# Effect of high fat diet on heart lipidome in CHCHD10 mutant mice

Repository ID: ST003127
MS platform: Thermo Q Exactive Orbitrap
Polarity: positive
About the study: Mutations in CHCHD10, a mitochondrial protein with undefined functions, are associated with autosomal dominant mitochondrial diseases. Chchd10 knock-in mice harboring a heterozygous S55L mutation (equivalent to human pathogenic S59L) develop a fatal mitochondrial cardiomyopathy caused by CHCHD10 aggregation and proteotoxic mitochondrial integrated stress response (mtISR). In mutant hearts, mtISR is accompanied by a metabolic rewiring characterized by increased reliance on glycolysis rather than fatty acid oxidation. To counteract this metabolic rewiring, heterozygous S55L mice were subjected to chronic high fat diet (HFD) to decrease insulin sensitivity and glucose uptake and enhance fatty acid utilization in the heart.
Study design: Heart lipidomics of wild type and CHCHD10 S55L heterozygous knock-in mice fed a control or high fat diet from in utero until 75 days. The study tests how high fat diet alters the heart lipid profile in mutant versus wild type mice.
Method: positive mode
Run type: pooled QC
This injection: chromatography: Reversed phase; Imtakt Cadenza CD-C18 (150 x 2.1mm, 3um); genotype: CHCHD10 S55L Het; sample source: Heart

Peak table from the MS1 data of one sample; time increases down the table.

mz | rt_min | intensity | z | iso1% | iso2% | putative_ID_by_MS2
258.110 | 1.86 | 3.9e7 | 1 | 9 | - |
348.070 | 1.86 | 2.8e7 | 1 | 11 | 1 |
357.249 | 1.86 | 2.2e7 | 1 | 18 | 2 |
357.212 | 1.88 | 1.5e7 | 1 | 17 | - |
280.091 | 1.88 | 1.1e7 | - | - | - | C8H20NO6P [M+Na]+
296.065 | 1.90 | 4.1e7 | 1 | 9 | - | C8H20NO6P [M+K]+
348.929 | 1.98 | 9.9e6 | - | - | - |
307.043 | 2.00 | 6.6e7 | 1 | 11 | 7 |
291.069 | 2.00 | 1.2e7 | 1 | 12 | - |
263.146 | 2.02 | 2.3e7 | 1 | 9 | - |
268.103 | 2.04 | 1.1e7 | 1 | 11 | - | C10H14N5O4+
386.289 | 3.21 | 9.7e6 | 1 | 22 | - |
477.378 | 3.29 | 1.3e8 | 1 | 29 | 5 |
463.363 | 3.29 | 3.9e7 | 1 | 29 | 5 |
376.258 | 3.30 | 2.0e8 | 1 | 24 | 3 | C21H34N3O3+
393.284 | 3.30 | 1.3e8 | 1 | 22 | 3 |
436.315 | 3.33 | 2.2e7 | 1 | 23 | 4 |
388.305 | 3.64 | 1.0e7 | 1 | 23 | - | CAR 14:0;O, C21H41NO5 [M+H]+
430.273 | 3.99 | 1.4e8 | 1 | 33 | 5 |
414.320 | 4.12 | 1.1e7 | 1 | 25 | 3 | CAR 16:1;O, C23H43NO5 [M+H]+
440.336 | 4.44 | 9.5e6 | 1 | 26 | - | CAR 18:2;O, C25H45NO5 [M+H]+
361.273 | 4.46 | 9.1e6 | 1 | 25 | - | C23H37O3+
372.310 | 4.71 | 1.4e7 | 1 | 23 | 3 |
416.336 | 4.97 | 2.2e7 | 1 | 25 | 4 | CAR 16:0;O, C23H45NO5 [M+H]+
568.338 | 5.02 | 3.0e8 | 1 | 34 | 7 |
606.293 | 5.02 | 1.0e7 | 1 | 34 | 10 |
590.320 | 5.03 | 1.7e7 | 1 | 34 | 7 |
398.325 | 5.07 | 1.3e7 | 1 | 25 | 3 | C23H44NO4+
448.340 | 5.20 | 2.1e7 | 1 | 31 | 6 | CAR 20:4, C27H45NO4 [M+H]+
544.338 | 5.24 | 5.0e8 | 1 | 32 | 6 |
526.291 | 5.24 | 9.1e7 | 1 | 30 | 6 |
566.320 | 5.24 | 2.4e7 | 1 | 31 | - |
582.294 | 5.24 | 1.4e7 | 1 | 31 | 9 |
1087.668 | 5.24 | 1.4e7 | 1 | 61 | - |
442.351 | 5.28 | 4.4e7 | 1 | 27 | 4 | CAR 18:1;O, C25H47NO5 [M+H]+
424.341 | 5.33 | 2.2e7 | 1 | 26 | 4 | C25H46NO4+
494.323 | 5.33 | 1.3e7 | 1 | 24 | - |
520.338 | 5.36 | 9.2e8 | 1 | 29 | 5 |
1039.669 | 5.36 | 4.9e7 | 1 | 58 | 20 |
1063.668 | 5.36 | 9.7e6 | 1 | 57 | 22 |
